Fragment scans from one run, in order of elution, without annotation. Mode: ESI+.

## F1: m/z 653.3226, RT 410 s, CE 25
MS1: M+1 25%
90.977/32.7; 119.973/26.7; 123.849/26.6; 180.011/25.4; 423.116/30.5; 472.755/28.4; 567.637/29.4; 653.321/100.0

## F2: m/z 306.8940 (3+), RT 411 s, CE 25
90.977/100.0; 158.964/8.9; 216.899/6.7; 238.907/19.4; 260.888/7.2; 289.178/11.6

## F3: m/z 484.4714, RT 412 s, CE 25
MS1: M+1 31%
200.200/32.5; 228.232/1.7; 283.262/1.4; 311.294/25.8; 484.471/100.0

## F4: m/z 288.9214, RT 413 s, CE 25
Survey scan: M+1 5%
90.977/100.0; 220.934/54.8

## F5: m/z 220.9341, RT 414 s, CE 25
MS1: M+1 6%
90.977/100.0

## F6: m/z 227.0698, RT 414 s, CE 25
84.960/22.8; 90.977/100.0; 125.986/10.1; 143.997/16.7; 158.964/15.7; 163.027/5.6

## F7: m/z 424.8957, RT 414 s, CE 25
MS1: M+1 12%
81.070/4.7; 90.977/61.6; 95.086/7.0; 220.934/100.0; 288.921/85.2

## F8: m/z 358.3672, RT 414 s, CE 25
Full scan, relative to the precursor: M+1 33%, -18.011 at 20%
80.948/1.2; 90.977/3.4; 161.018/0.8; 162.958/0.7; 168.964/0.7; 171.827/0.6; 220.934/2.0; 289.926/0.8; 298.877/2.5; 330.894/0.8; 340.361/0.8; 358.367/100.0

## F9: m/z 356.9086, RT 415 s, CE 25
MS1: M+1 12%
90.977/55.1; 220.934/100.0; 288.921/40.1

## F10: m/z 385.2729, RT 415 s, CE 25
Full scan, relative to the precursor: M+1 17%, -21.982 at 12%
79.055/43.9; 81.070/54.6; 90.977/37.1; 91.055/38.6; 93.070/46.2; 95.086/58.5; 105.071/28.2; 107.086/24.2; 117.070/27.9; 119.086/36.3; 131.086/27.7; 133.101/25.6; 266.893/26.0; 385.271/100.0

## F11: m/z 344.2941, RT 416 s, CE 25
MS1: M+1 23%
89.060/1.6; 90.977/1.0; 133.086/1.5; 215.152/0.8; 246.059/0.5; 262.951/0.6; 267.196/0.8; 271.223/0.6; 291.194/0.5; 327.202/0.9; 344.294/100.0

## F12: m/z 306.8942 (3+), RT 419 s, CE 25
90.977/100.0; 158.964/8.4; 216.899/11.2; 238.907/20.8; 251.047/12.8; 260.887/6.2; 289.179/11.5

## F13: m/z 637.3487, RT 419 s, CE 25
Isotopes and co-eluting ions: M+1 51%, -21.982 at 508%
90.977/1.6; 184.073/1.7; 255.190/1.3; 277.924/1.4; 288.921/1.9; 381.088/1.3; 489.261/4.9; 507.317/1.4; 581.237/2.7; 637.348/100.0

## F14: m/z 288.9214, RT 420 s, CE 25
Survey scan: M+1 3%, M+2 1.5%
90.977/100.0; 220.934/60.2

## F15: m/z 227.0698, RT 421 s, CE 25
84.960/23.2; 90.977/100.0; 125.986/10.0; 143.996/16.7; 158.964/14.5; 163.028/5.6

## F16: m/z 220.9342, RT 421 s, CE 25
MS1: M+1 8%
90.977/100.0

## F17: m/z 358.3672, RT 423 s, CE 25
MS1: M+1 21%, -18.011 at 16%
80.948/0.8; 90.977/3.6; 146.140/0.7; 161.018/0.8; 170.959/0.8; 220.933/2.0; 279.320/0.8; 289.925/1.2; 290.977/1.0; 298.877/2.7; 298.916/1.3; 316.889/1.3; 358.367/100.0

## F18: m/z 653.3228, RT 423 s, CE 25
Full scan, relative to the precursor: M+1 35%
76.135/13.7; 104.473/11.9; 115.483/11.5; 155.117/13.0; 195.427/13.2; 215.604/21.7; 231.631/13.5; 359.888/14.8; 653.322/100.0

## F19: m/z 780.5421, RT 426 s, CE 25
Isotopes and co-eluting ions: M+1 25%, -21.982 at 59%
86.097/4.8; 184.073/100.0; 222.089/4.6

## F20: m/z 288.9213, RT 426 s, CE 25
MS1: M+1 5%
90.977/100.0; 220.934/59.1

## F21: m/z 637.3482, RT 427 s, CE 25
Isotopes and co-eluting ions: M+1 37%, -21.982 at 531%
80.948/1.0; 90.977/1.2; 184.073/7.2; 214.905/2.6; 237.977/1.1; 281.862/1.1; 395.725/1.3; 489.262/4.3; 581.243/1.9; 637.349/100.0

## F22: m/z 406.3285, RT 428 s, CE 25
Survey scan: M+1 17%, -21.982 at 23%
80.948/6.5; 90.977/17.0; 140.980/4.8; 156.963/5.2; 164.921/6.8; 166.184/4.6; 201.087/5.0; 217.927/7.9; 360.323/87.0; 406.327/100.0

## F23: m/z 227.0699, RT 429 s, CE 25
84.960/21.7; 90.977/100.0; 125.986/11.0; 143.997/17.2; 158.964/17.1; 163.027/5.7

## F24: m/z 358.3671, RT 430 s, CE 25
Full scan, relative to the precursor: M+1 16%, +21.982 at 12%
90.977/3.7; 161.019/0.7; 168.963/1.2; 220.934/1.8; 221.937/1.5; 285.351/0.8; 289.926/1.2; 298.877/3.8; 330.894/1.0; 358.367/100.0

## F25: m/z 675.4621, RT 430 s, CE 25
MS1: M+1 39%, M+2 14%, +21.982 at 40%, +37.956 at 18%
183.091/41.8; 184.073/19.8; 211.086/100.0; 227.153/10.5; 253.133/43.6; 405.325/7.2; 437.232/5.3

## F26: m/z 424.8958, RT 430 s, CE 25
89.060/4.4; 90.977/52.7; 95.086/8.3; 220.934/100.0; 288.887/5.2; 288.921/69.9

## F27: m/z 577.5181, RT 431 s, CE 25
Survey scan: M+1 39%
81.070/13.4; 83.086/11.0; 85.101/7.3; 95.086/21.7; 97.101/11.5; 109.101/13.7; 111.116/6.3; 121.101/4.9; 123.117/5.8; 135.116/5.0; 184.073/8.5; 239.236/4.7; 265.251/10.7; 577.515/100.0

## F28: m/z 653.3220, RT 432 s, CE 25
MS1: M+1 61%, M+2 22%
96.011/36.6; 96.081/39.2; 184.073/89.6; 282.250/40.7; 307.665/34.9; 535.622/38.4; 653.321/100.0

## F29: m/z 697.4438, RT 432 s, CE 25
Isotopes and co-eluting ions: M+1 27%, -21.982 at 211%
183.091/5.8; 208.088/5.3; 265.924/4.9; 268.997/4.6; 288.922/6.5; 293.124/21.9; 376.168/14.5; 377.177/12.1; 405.326/24.1; 419.223/75.6; 433.112/5.1; 514.460/7.7; 638.445/6.1; 697.437/100.0

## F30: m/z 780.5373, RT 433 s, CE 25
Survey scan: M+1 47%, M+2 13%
184.073/100.0; 222.088/6.1

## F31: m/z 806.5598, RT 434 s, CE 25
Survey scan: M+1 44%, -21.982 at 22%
86.097/5.0; 184.073/100.0

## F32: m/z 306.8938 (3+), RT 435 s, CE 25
90.977/100.0; 158.964/7.3; 216.899/10.4; 238.907/20.0; 260.889/7.2; 289.180/12.8

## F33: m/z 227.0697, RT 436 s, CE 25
84.960/23.6; 90.977/100.0; 102.970/4.3; 125.986/12.4; 143.997/19.8; 158.964/16.8; 163.027/6.6

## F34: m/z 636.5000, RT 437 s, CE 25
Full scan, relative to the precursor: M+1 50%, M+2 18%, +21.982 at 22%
184.073/100.0; 636.495/4.7

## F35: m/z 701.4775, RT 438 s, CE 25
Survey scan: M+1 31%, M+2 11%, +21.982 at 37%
183.091/40.6; 184.073/18.8; 211.086/100.0; 227.153/9.6; 253.133/40.5; 431.341/8.2; 437.232/4.4

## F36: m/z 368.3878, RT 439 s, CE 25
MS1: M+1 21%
90.977/5.1; 164.919/0.6; 200.200/1.1; 214.167/0.9; 220.934/2.7; 232.906/0.8; 301.811/0.6; 327.079/1.2; 333.277/0.5; 344.975/1.1; 368.387/100.0

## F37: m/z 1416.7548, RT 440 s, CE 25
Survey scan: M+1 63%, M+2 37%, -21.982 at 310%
336.066/31.2; 760.529/5.6; 900.600/5.7; 922.573/7.7; 1103.678/100.0; 1125.646/5.2; 1195.653/7.5; 1398.732/9.7; 1416.754/37.0

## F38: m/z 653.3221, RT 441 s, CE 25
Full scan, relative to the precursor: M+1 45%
79.006/58.1; 85.930/50.6; 109.131/56.6; 119.086/100.0; 121.150/59.3; 132.967/52.4; 140.107/52.8; 190.102/63.4; 272.807/53.1; 341.091/59.4; 468.417/55.9; 653.318/99.9

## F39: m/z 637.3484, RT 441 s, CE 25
184.073/100.0; 185.076/16.8; 637.350/74.3

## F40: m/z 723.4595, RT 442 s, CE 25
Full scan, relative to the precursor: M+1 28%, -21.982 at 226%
184.072/7.8; 208.087/3.4; 293.126/18.2; 376.166/13.6; 377.174/7.9; 419.222/77.7; 431.342/18.8; 723.459/100.0

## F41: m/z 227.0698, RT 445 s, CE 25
84.960/22.8; 90.977/100.0; 102.970/4.2; 125.986/14.0; 143.997/19.1; 158.964/16.8; 163.027/6.2

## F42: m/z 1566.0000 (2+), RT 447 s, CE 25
213.907/61.2; 308.196/49.4; 393.285/36.6; 421.280/50.2; 492.315/56.8; 534.367/36.4; 605.401/70.2; 676.435/100.0; 677.439/37.8; 747.480/95.4; 846.538/81.9; 847.541/44.9; 959.614/65.6; 960.638/47.0

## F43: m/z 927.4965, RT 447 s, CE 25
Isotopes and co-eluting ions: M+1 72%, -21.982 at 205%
286.990/100.0; 927.494/68.8

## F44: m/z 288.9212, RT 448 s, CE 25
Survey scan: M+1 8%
90.977/100.0; 220.934/56.9

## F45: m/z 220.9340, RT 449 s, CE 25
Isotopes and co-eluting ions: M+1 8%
90.977/100.0

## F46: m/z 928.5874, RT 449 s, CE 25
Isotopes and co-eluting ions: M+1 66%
286.990/100.0; 287.993/13.4; 305.001/4.7; 337.274/5.1; 339.288/21.4; 623.502/57.8; 808.432/6.3

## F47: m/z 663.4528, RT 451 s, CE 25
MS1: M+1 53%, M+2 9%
184.073/100.0; 185.077/15.7; 439.202/11.0; 495.265/57.8; 551.327/42.7; 607.390/27.0

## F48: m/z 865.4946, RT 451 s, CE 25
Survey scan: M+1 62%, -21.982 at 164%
124.938/1.4; 184.073/2.3; 215.229/1.2; 286.989/2.7; 463.219/7.2; 481.230/3.8; 509.203/27.3; 527.212/5.8; 865.494/100.0

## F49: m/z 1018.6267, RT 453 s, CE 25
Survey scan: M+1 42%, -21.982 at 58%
856.574/9.7; 1018.626/100.0

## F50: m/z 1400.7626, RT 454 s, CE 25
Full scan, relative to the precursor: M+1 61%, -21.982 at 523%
327.054/4.3; 336.066/24.6; 704.544/4.6; 744.536/5.5; 884.608/6.7; 906.579/4.2; 1087.684/100.0; 1179.667/8.4; 1382.752/11.5; 1400.761/37.1

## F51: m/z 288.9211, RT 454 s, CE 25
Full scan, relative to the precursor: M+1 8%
90.977/100.0; 220.934/54.2

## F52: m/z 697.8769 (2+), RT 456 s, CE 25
186.076/15.8; 204.086/20.7; 264.268/100.0; 302.054/16.9; 363.061/15.5; 441.784/24.3; 514.459/19.2; 520.507/18.1; 543.323/92.9; 543.825/41.4; 552.328/46.8; 552.829/21.7; 566.138/15.2; 638.451/27.8

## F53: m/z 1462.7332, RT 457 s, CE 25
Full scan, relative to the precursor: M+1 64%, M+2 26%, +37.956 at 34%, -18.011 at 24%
283.010/55.1; 301.020/19.8; 301.804/33.3; 343.030/68.5; 486.091/23.2; 504.097/28.4; 574.101/52.4; 922.552/84.9; 968.493/30.7; 1087.677/35.6; 1088.674/37.3; 1125.629/61.4; 1213.642/100.0; 1416.719/93.2

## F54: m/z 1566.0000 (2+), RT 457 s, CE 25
266.149/10.0; 308.196/13.6; 421.281/16.2; 492.319/9.8; 534.362/10.8; 605.401/20.2; 676.437/27.2; 677.449/14.9; 747.473/21.2; 748.472/13.0; 846.534/19.4; 847.543/16.2; 959.621/17.7; 1565.981/100.0

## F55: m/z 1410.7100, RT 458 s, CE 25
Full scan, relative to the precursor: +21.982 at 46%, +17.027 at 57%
395.211/8.5; 431.908/7.8; 652.453/8.2; 735.471/8.6; 736.478/11.8; 753.487/69.8; 754.484/100.0; 916.539/11.4; 1087.674/18.5; 1088.690/16.4; 1089.679/8.2; 1103.644/10.0; 1124.152/8.2; 1372.059/8.8

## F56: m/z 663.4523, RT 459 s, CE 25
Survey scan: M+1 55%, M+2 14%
184.073/99.9; 185.077/13.2; 439.203/18.2; 495.265/100.0; 551.327/78.3; 607.390/46.8; 663.457/11.6

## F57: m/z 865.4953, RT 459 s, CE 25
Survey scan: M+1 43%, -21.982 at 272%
184.073/6.7; 463.219/41.0; 509.203/69.4; 865.494/100.0

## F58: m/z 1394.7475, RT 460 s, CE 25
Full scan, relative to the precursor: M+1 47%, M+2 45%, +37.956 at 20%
261.028/21.0; 279.038/35.2; 302.054/6.0; 321.050/10.9; 380.247/8.7; 464.107/48.5; 542.299/58.5; 644.328/4.5; 662.341/5.5; 900.569/21.4; 1037.617/8.0; 1087.683/24.6; 1103.657/100.0; 1394.752/11.0

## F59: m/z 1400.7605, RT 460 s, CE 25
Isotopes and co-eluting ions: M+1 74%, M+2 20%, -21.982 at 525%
327.054/5.0; 336.066/27.8; 704.544/4.9; 744.534/4.7; 884.610/8.6; 906.570/5.1; 1087.684/100.0; 1179.666/7.8; 1382.759/10.4; 1400.763/36.1

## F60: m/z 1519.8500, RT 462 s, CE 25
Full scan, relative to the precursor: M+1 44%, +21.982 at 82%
138.055/34.6; 167.034/9.3; 168.065/43.4; 186.076/19.1; 204.086/60.9; 205.090/8.8; 274.091/100.0; 275.095/18.9; 292.103/37.5; 293.105/10.0; 366.138/36.3; 367.139/8.7; 657.231/14.5; 658.242/8.3

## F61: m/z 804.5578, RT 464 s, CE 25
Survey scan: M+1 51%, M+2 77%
184.073/100.0; 339.289/9.6; 340.292/7.6; 804.548/7.0

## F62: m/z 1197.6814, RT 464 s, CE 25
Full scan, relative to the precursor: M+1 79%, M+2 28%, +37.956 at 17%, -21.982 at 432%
132.987/4.7; 336.066/100.0; 884.605/48.2; 1179.670/16.8; 1197.682/58.3

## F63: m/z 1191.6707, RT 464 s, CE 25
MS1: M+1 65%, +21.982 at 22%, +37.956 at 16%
261.028/23.8; 279.038/31.8; 321.050/8.3; 380.247/6.5; 542.299/44.3; 884.605/100.0; 900.576/28.2; 1191.666/61.7

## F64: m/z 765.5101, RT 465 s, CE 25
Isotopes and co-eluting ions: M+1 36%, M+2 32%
86.097/17.2; 146.981/9.0; 184.073/23.4; 274.030/5.1; 292.040/7.7; 484.447/4.7; 514.459/82.6; 638.450/100.0; 697.524/89.0

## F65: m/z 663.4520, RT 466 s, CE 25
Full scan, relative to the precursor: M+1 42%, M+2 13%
184.073/59.2; 185.076/9.9; 439.202/16.9; 495.265/100.0; 551.327/74.7; 607.390/42.7; 663.443/13.9

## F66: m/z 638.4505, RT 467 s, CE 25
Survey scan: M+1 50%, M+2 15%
146.981/17.1; 514.458/100.0; 638.450/55.5

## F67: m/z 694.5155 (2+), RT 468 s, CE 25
86.097/18.9; 184.073/13.4; 448.781/16.0; 474.466/34.0; 475.469/7.5; 492.477/39.4; 493.483/7.7; 654.414/7.3; 664.979/29.1; 665.481/21.3; 694.516/100.0; 778.410/7.4; 837.482/52.9; 838.484/14.9

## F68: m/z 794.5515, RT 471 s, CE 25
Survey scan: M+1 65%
86.097/6.2; 184.073/100.0; 222.089/5.2; 495.438/6.4; 577.517/4.4

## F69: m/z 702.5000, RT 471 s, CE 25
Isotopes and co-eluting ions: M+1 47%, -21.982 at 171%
146.981/6.4; 184.073/100.0; 702.500/9.9

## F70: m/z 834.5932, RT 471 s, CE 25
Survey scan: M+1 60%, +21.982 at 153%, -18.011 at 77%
86.097/8.1; 146.981/4.6; 184.073/100.0; 236.237/48.7; 254.246/7.0; 264.268/81.1; 282.277/9.8; 462.467/4.6; 474.466/15.3; 492.476/52.1; 515.460/8.9; 639.455/13.3; 698.526/14.3; 816.583/16.4

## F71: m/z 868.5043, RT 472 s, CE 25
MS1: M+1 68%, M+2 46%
86.097/20.6; 104.107/4.6; 146.981/22.9; 184.073/14.8; 595.465/10.8; 617.452/100.0; 741.445/60.2; 800.518/80.6

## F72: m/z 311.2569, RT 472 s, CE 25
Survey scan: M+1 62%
81.070/11.2; 83.086/11.6; 95.086/9.8; 97.101/10.3; 107.086/4.2; 109.101/5.6; 121.101/9.1; 123.117/5.2; 135.117/9.0; 149.132/4.3; 237.221/4.2; 275.199/3.6; 293.211/3.9; 311.258/100.0

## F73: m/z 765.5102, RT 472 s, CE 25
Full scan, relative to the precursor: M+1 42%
86.097/17.5; 104.107/5.0; 146.982/11.4; 184.073/16.2; 274.029/5.4; 292.040/9.6; 514.459/83.0; 638.450/100.0; 697.524/94.1

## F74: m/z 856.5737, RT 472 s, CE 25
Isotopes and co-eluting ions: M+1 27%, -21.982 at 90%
86.097/0.6; 184.073/3.2; 185.076/0.5; 283.018/2.2; 284.022/0.5; 305.980/0.7; 586.242/0.5; 596.475/0.6; 673.518/0.8; 694.520/0.8; 797.505/0.7; 856.573/100.0

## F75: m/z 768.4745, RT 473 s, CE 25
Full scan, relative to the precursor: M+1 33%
86.097/12.4; 146.981/49.9; 184.073/13.2; 495.439/20.4; 517.421/40.4; 641.414/45.7; 700.487/100.0

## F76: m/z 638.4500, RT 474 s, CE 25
146.982/16.1; 514.459/100.0; 638.450/56.3

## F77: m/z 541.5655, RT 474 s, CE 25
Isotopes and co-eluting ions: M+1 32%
256.263/98.7; 284.294/69.3; 312.326/100.0; 541.566/65.1

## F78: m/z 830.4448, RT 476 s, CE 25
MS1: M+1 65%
86.097/21.5; 146.981/33.3; 184.073/97.8; 450.297/45.1; 495.439/28.7; 517.422/25.3; 534.250/25.8; 641.413/30.0; 647.500/13.2; 700.486/47.1; 716.453/36.3; 762.458/100.0; 771.492/8.2; 830.433/34.6

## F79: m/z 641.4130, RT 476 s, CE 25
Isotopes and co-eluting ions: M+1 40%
146.981/100.0; 211.205/4.8; 495.440/34.9; 517.421/54.9; 641.413/24.5

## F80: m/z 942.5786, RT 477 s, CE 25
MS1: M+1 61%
252.268/6.5; 264.268/100.0; 282.277/9.8; 502.497/15.2; 504.512/4.3; 520.508/50.7; 682.557/5.4; 700.483/5.1; 844.612/15.7

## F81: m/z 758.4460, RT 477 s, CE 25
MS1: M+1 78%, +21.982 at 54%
86.097/13.8; 146.981/38.5; 164.008/4.0; 184.073/100.0; 299.061/10.4; 359.028/5.5; 495.439/13.9; 517.422/30.2; 573.486/11.2; 617.453/7.1; 641.414/36.2; 700.488/71.2; 758.452/5.2

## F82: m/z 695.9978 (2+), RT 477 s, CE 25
86.097/25.9; 91.055/16.1; 118.543/18.0; 131.086/20.9; 184.073/70.6; 450.302/70.1; 495.443/28.8; 581.891/25.9; 622.694/15.9; 695.993/100.0; 837.475/25.8; 941.696/28.2; 953.399/18.8; 1015.040/18.2

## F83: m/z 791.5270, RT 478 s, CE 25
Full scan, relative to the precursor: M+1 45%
86.097/19.4; 104.107/4.4; 146.981/10.7; 184.073/29.9; 185.077/4.4; 274.029/5.5; 292.040/7.6; 435.188/12.0; 463.218/11.2; 510.462/4.8; 540.474/100.0; 664.466/100.0; 723.539/93.6

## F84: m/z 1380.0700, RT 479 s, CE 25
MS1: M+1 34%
184.073/100.0; 185.077/7.4; 678.505/5.5; 679.509/4.4

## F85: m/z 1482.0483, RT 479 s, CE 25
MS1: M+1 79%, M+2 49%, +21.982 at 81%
86.097/5.3; 184.073/100.0; 540.474/5.0; 664.467/4.9; 678.506/9.8; 723.540/5.5; 804.552/10.9

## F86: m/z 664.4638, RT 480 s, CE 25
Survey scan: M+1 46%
146.981/15.2; 540.474/100.0; 664.466/51.9

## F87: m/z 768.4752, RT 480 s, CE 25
86.097/9.6; 146.981/31.0; 184.073/100.0; 185.077/20.8; 186.078/8.7; 495.439/7.9; 517.423/14.0; 641.414/20.2; 644.472/34.4; 700.487/36.7; 768.468/7.6

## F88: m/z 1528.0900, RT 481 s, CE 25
86.097/49.6; 146.982/34.7; 540.474/100.0; 541.478/60.8; 643.468/51.7; 644.472/44.9; 664.466/99.6; 665.470/72.0; 723.540/96.9; 724.543/84.3; 767.460/29.5; 768.464/30.8; 826.534/51.7; 827.537/61.9

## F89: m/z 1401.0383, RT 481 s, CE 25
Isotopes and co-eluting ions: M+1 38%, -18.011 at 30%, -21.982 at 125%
86.097/25.6; 146.981/29.7; 184.073/12.9; 198.089/6.8; 495.439/9.5; 517.422/18.9; 540.474/79.6; 638.450/4.4; 641.414/26.0; 664.466/92.0; 697.525/4.7; 700.487/63.4; 723.540/100.0; 1401.038/9.8

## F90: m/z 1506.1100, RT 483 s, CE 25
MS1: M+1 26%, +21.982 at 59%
86.097/5.2; 184.073/100.0; 185.077/6.3; 804.552/4.2; 805.557/5.1

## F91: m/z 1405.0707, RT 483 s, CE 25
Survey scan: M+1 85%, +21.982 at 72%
184.073/100.0; 701.564/4.8; 704.521/8.6

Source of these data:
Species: Homo sapiens
Instrument: ABI Sciex 6600 TripleTOF
Strain: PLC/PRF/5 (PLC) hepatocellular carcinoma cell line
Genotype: wild type
Material: Cultured cells
Run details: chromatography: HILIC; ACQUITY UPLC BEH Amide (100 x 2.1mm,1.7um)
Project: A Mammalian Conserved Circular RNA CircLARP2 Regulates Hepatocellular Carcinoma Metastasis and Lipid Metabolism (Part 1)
